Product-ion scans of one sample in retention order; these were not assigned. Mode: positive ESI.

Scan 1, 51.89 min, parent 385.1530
• 72.979;216
• 91.048;191
• 167.035;168
• 221.067;221
• 223.168;253
• 225.039;642
• 226.057;304
• 226.999;999
• 228.944;200
• 239.041;306
• 241.159;325
• 297.180;179
• 301.020;264
• 358.795;281

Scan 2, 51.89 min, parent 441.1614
• 84.987;43
• 95.003;41
• 99.096;999
• 102.131;97
• 181.095;37
• 329.163;37
• 351.987;290
• 354.866;79
• 356.405;64
• 356.857;165
• 370.700;124
• 381.212;48
• 398.843;62
• 423.054;48

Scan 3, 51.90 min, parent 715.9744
• 356.895;430
• 384.771;822
• 400.766;378
• 426.823;999
• 441.852;248
• 468.721;457
• 469.068;406
• 483.865;387
• 510.947;878
• 514.797;420
• 542.972;404
• 578.990;867
• 591.813;270
• 606.031;501

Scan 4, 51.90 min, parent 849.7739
• 71.031;141
• 97.064;187
• 123.127;113
• 184.166;303
• 239.045;131
• 549.846;195
• 550.555;495
• 551.063;179
• 552.599;264
• 575.324;285
• 575.642;337
• 576.594;999
• 577.561;213
• 578.591;885

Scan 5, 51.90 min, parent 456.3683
• 58.936;29
• 71.005;64
• 80.990;31
• 85.111;33
• 88.015;68
• 102.111;999
• 121.033;26
• 231.174;95
• 232.235;37
• 356.918;38
• 386.784;43
• 396.064;27
• 398.377;27
• 403.322;32

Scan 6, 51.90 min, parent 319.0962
• 94.956;151
• 97.123;245
• 99.022;999
• 109.105;173
• 113.129;121
• 121.029;994
• 123.087;131
• 148.899;259
• 225.079;265
• 235.180;112
• 245.204;113
• 259.082;118
• 290.929;112
• 308.879;201

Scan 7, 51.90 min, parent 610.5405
• 71.080;88
• 102.123;298
• 167.067;100
• 221.015;142
• 238.926;80
• 281.215;80
• 284.951;130
• 298.978;264
• 311.372;74
• 339.085;64
• 355.065;999
• 459.857;66
• 575.459;124
• 575.968;88

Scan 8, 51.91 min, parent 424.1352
• 56.898;33
• 88.106;41
• 88.972;52
• 99.052;999
• 132.885;46
• 156.910;40
• 322.151;32
• 352.077;100
• 353.432;72
• 353.820;154
• 354.176;67
• 364.103;40
• 395.797;43
• 407.299;79

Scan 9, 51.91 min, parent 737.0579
• 74.092;452
• 88.033;728
• 384.764;271
• 426.668;200
• 442.935;166
• 468.945;168
• 469.944;240
• 511.960;286
• 525.918;291
• 526.840;301
• 553.819;999
• 586.080;542
• 620.928;238
• 622.933;262

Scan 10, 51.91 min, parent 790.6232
• 102.129;29
• 141.954;77
• 184.025;999
• 185.054;205
• 185.974;76
• 607.471;29
• 646.337;38
• 649.647;24
• 708.224;39
• 731.674;37

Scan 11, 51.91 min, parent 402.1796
• 56.916;350
• 70.983;409
• 98.980;304
• 102.106;315
• 148.913;999
• 222.973;311
• 226.010;298
• 227.005;620
• 228.074;520
• 240.922;360
• 242.022;350
• 298.072;484
• 301.809;314
• 362.990;296

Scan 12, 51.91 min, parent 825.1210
• 97.108;150
• 102.052;555
• 399.169;117
• 401.831;93
• 427.665;168
• 523.554;356
• 527.008;289
• 529.158;102
• 551.635;999
• 553.912;317
• 585.984;220
• 586.557;105
• 616.167;156
• 621.035;109

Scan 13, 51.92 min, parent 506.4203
• 72.936;25
• 88.117;999
• 102.083;153
• 109.041;38
• 120.994;71
• 177.220;38
• 183.936;26
• 191.158;24
• 240.078;35
• 258.713;24
• 309.966;25
• 317.061;24
• 356.016;38
• 363.202;30

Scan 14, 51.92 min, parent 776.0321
• 102.099;739
• 472.096;356
• 475.128;364
• 512.861;413
• 513.723;730
• 514.123;387
• 517.898;495
• 545.860;783
• 555.867;595
• 580.981;358
• 582.010;767
• 586.955;438
• 608.795;469
• 718.993;999

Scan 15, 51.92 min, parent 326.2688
• 56.940;115
• 71.060;98
• 85.043;46
• 88.959;43
• 117.150;57
• 121.067;72
• 142.107;37
• 164.962;43
• 175.014;41
• 183.016;88
• 207.136;39
• 242.044;999
• 265.988;32
• 283.994;81

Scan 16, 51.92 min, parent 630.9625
• 356.924;288
• 357.696;999
• 380.915;185
• 381.981;322
• 397.407;195
• 399.903;235
• 440.926;248
• 441.748;323
• 465.895;600
• 480.865;208
• 508.011;459
• 512.063;249
• 522.904;235
• 549.992;681

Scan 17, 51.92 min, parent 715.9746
• 357.773;309
• 384.792;373
• 385.860;577
• 426.890;318
• 427.753;932
• 469.847;694
• 510.787;355
• 511.933;999
• 515.847;397
• 522.754;325
• 543.931;411
• 564.898;351
• 579.872;502
• 607.025;344

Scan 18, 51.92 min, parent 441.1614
• 58.900;288
• 88.091;835
• 88.910;65
• 98.970;680
• 100.070;294
• 102.103;999
• 114.994;55
• 116.954;62
• 158.924;71
• 352.197;78
• 353.182;501
• 357.706;135
• 358.008;73
• 371.856;355

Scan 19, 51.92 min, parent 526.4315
• 89.103;999
• 100.043;830
• 102.130;420
• 123.074;181
• 133.138;965
• 177.076;165
• 183.932;293
• 225.027;233
• 239.122;174
• 327.146;204
• 400.654;168
• 476.331;170
• 485.206;333
• 508.429;178

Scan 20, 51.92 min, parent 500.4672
• 74.050;999
• 88.092;53
• 103.032;116
• 159.103;58
• 203.102;91
• 208.248;64
• 313.383;96
• 339.372;58
• 350.201;61
• 358.131;73
• 379.156;67
• 387.014;65
• 417.394;53
• 441.040;85

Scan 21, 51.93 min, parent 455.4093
• 82.918;148
• 102.029;360
• 111.038;192
• 121.031;127
• 149.001;171
• 167.021;184
• 202.259;121
• 213.202;200
• 231.160;999
• 355.846;148
• 357.701;503
• 385.737;218
• 437.033;123
• 437.376;262

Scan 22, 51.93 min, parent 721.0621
• 88.042;999
• 385.971;166
• 402.712;152
• 404.050;112
• 425.882;97
• 473.890;161
• 498.586;94
• 502.980;158
• 516.251;106
• 524.821;110
• 554.801;113
• 583.164;110
• 641.193;156
• 661.123;94

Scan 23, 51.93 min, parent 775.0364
• 184.042;198
• 314.220;455
• 315.229;708
• 383.694;175
• 425.809;363
• 440.718;269
• 467.888;511
• 509.891;999
• 513.733;376
• 541.945;486
• 577.920;322
• 590.903;245
• 605.121;417
• 714.959;460

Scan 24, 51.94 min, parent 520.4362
• 88.061;512
• 133.011;120
• 183.984;999
• 224.994;98
• 239.004;70
• 264.174;251
• 296.835;72
• 299.302;139
• 300.119;205
• 401.110;103
• 415.957;71
• 438.693;77
• 460.105;74
• 502.289;240

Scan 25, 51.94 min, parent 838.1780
• 102.126;999
• 117.036;84
• 184.128;355
• 184.837;91
• 354.807;122
• 357.089;122
• 509.818;100
• 524.909;98
• 539.335;89
• 552.026;193
• 565.951;89
• 584.068;100
• 587.330;85
• 742.280;83

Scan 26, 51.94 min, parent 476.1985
• 88.073;616
• 141.957;999
• 149.000;382
• 222.150;261
• 225.939;349
• 239.048;370
• 240.131;301
• 241.112;418
• 295.997;275
• 297.115;293
• 299.885;466
• 301.160;261
• 371.937;368
• 372.248;372

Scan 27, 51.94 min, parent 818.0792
• 184.091;345
• 356.849;218
• 383.660;191
• 426.784;333
• 468.794;316
• 469.136;143
• 483.827;228
• 484.854;226
• 510.988;212
• 525.818;378
• 526.767;159
• 552.852;999
• 584.901;218
• 757.969;395

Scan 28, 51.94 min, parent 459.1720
• 72.930;260
• 148.951;558
• 159.124;439
• 166.914;344
• 168.062;268
• 221.935;372
• 224.994;784
• 226.026;767
• 239.026;999
• 240.111;644
• 296.012;353
• 299.000;438
• 300.072;949
• 369.914;241

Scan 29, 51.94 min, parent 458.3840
• 88.023;665
• 102.117;695
• 127.068;999
• 165.000;243
• 180.862;211
• 185.915;200
• 201.945;131
• 203.105;447
• 217.251;137
• 308.169;562
• 311.216;139
• 333.176;253
• 402.809;167
• 440.032;207

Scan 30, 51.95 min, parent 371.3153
• 56.949;150
• 73.062;644
• 74.941;152
• 91.023;748
• 93.043;135
• 129.119;196
• 284.904;218
• 286.078;227
• 286.922;999
• 354.944;146
• 355.330;226
• 356.869;191
• 357.387;162
• 359.804;267

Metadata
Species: Homo sapiens
Mass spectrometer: Orbitrap Eclipse
Material: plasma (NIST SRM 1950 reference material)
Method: MS/MS in quadrupole linear ion trap
Data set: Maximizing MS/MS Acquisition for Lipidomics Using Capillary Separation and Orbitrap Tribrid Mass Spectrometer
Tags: lipidomics, nanoLC, tribrid instrument
